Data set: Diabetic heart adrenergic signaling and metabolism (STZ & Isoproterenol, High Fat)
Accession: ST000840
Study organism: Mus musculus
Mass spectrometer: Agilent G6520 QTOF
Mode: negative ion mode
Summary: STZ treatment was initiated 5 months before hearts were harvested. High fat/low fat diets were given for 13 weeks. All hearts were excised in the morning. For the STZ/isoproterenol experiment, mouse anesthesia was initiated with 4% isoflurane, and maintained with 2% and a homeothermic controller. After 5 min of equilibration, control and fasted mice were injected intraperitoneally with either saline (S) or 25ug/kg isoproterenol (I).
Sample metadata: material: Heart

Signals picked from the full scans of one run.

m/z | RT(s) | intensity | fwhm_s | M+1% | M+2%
544.105 | 1641 | 1.7e3 | 26 | - | -
466.162 | 1642 | 3.1e3 | 8 | - | -
227.203 | 1643 | 5.6e3 | 11 | 17 | -
405.158 | 1644 | 9.5e4 | 18 | 31 | 13
441.135 | 1644 | 8.0e4 | 19 | 33 | 44
543.102 | 1644 | 3.3e3 | 21 | - | -
427.141 | 1644 | 2.6e3 | 21 | 37 | -
309.177 | 1644 | 1.7e3 | 10 | - | -
241.219 | 1648 | 4.1e3 | 14 | - | -
176.900 | 1649 | 1.6e3 | 33 | - | -
311.171 | 1650 | 4.3e3 | 11 | - | -
194.910 | 1651 | 7.3e3 | 75 | - | -
247.046 | 1651 | 2.3e3 | 79 | - | -
421.229 | 1653 | 1.4e4 | 9 | 24 | 9
293.181 | 1654 | 5.8e3 | 8 | - | -
325.186 | 1657 | 5.7e3 | 10 | 21 | -
713.187 | 1659 | 1.8e3 | 41 | - | -
255.235 | 1660 | 2.3e4 | 11 | 19 | -
517.152 | 1663 | 2.0e3 | 32 | - | -
337.207 | 1663 | 1.7e3 | 8 | - | -
307.197 | 1663 | 1.7e3 | 8 | - | -
257.928 | 1665 | 1.7e3 | 26 | - | -
479.178 | 1666 | 4.4e3 | 25 | - | -
339.203 | 1666 | 2.5e3 | 14 | 26 | -
325.027 | 1666 | 1.9e3 | 9 | - | -
257.926 | 1667 | 2.1e3 | 32 | - | -
480.180 | 1669 | 2.0e3 | 14 | 49 | -
332.274 | 1669 | 1.9e3 | 11 | - | -
176.901 | 1669 | 1.7e3 | 80 | - | -
515.154 | 1670 | 4.2e3 | 21 | 48 | -
269.251 | 1670 | 2.2e3 | 16 | 25 | -
321.212 | 1674 | 1.8e3 | 17 | - | -
263.008 | 1687 | 2.3e3 | 195 | - | -
283.266 | 1689 | 1.5e4 | 15 | 21 | -
285.100 | 1689 | 1.8e3 | 71 | - | -
195.907 | 1689 | 1.6e3 | 8 | - | -
407.277 | 1696 | 1.8e3 | 59 | 28 | -
247.047 | 1700 | 2.3e3 | 51 | - | -
233.049 | 1702 | 1.6e3 | 9 | - | -
639.209 | 1705 | 1.8e3 | 33 | 38 | -
635.211 | 1706 | 1.6e4 | 35 | 52 | 57
599.234 | 1706 | 1.2e4 | 38 | 51 | 26
367.246 | 1706 | 2.9e3 | 52 | 29 | -
331.270 | 1707 | 1.4e4 | 53 | 29 | -
391.291 | 1708 | 9.3e3 | 49 | 29 | -
638.211 | 1708 | 3.8e3 | 37 | - | -
659.201 | 1714 | 2.1e3 | 96 | - | -
433.296 | 1719 | 1.7e3 | 47 | - | -
195.909 | 1721 | 1.6e3 | 153 | - | -
288.912 | 1726 | 2.8e3 | 120 | - | -
233.045 | 1729 | 1.6e3 | 14 | - | -
275.109 | 1733 | 1.7e3 | 136 | - | -
289.061 | 1736 | 2.0e3 | 94 | - | -
257.927 | 1741 | 1.8e3 | 132 | - | -
289.061 | 1749 | 2.2e3 | 20 | - | -
234.923 | 1765 | 1.9e3 | 9 | - | -
247.048 | 1768 | 2.5e3 | 62 | - | -
329.290 | 1770 | 9.4e3 | 72 | 30 | -
389.311 | 1771 | 6.8e3 | 68 | 32 | -
289.063 | 1774 | 2.0e3 | 9 | - | -
332.272 | 1775 | 1.6e3 | 71 | - | -
325.030 | 1789 | 2.1e3 | 86 | - | -
232.997 | 1791 | 1.9e3 | 30 | - | -
289.061 | 1793 | 2.4e3 | 250 | - | -
247.046 | 1795 | 2.3e3 | 20 | - | -
829.287 | 1800 | 2.8e3 | 61 | 69 | 66
793.311 | 1800 | 2.5e3 | 49 | - | -
176.900 | 1812 | 1.7e3 | 85 | - | -
176.899 | 1818 | 1.9e3 | 185 | - | -
288.914 | 1820 | 1.8e3 | 14 | - | -
233.044 | 1822 | 1.7e3 | 13 | - | -
325.033 | 1824 | 1.7e3 | 6 | - | -
233.046 | 1837 | 2.2e3 | 257 | - | -
325.029 | 1837 | 2.0e3 | 21 | - | -
263.008 | 1868 | 1.7e3 | 127 | - | -
210.933 | 1871 | 1.8e3 | 44 | - | -
247.047 | 1874 | 2.8e3 | 43 | - | -
336.903 | 1883 | 2.1e3 | 7 | 28 | -
285.100 | 1885 | 1.8e3 | 154 | - | -
271.102 | 1888 | 1.9e3 | 176 | - | -
233.000 | 1889 | 2.1e3 | 176 | - | -
136.938 | 1891 | 1.9e3 | 71 | - | -
325.030 | 1905 | 2.3e3 | 80 | 21 | -
247.046 | 1910 | 3.0e3 | 61 | - | -
248.975 | 1934 | 1.6e3 | 166 | - | -
288.912 | 1945 | 1.9e3 | 135 | - | -
285.101 | 1955 | 1.8e3 | 60 | - | -
176.048 | 1978 | 2.8e3 | 8 | - | -
465.130 | 1978 | 1.7e3 | 7 | - | -
233.000 | 1988 | 1.9e3 | 58 | - | -
247.048 | 1989 | 2.6e3 | 11 | - | -
136.937 | 1997 | 1.9e3 | 77 | - | -
146.029 | 2006 | 1.8e3 | 65 | - | -
233.003 | 2013 | 2.0e3 | 25 | - | -
285.099 | 2013 | 1.9e3 | 30 | - | -
208.071 | 2025 | 1.7e3 | 9 | - | -
289.063 | 2029 | 1.8e3 | 11 | - | -
176.901 | 2032 | 1.6e3 | 5 | - | -
233.045 | 2035 | 1.9e3 | 12 | - | -
233.000 | 2043 | 2.1e3 | 18 | - | -
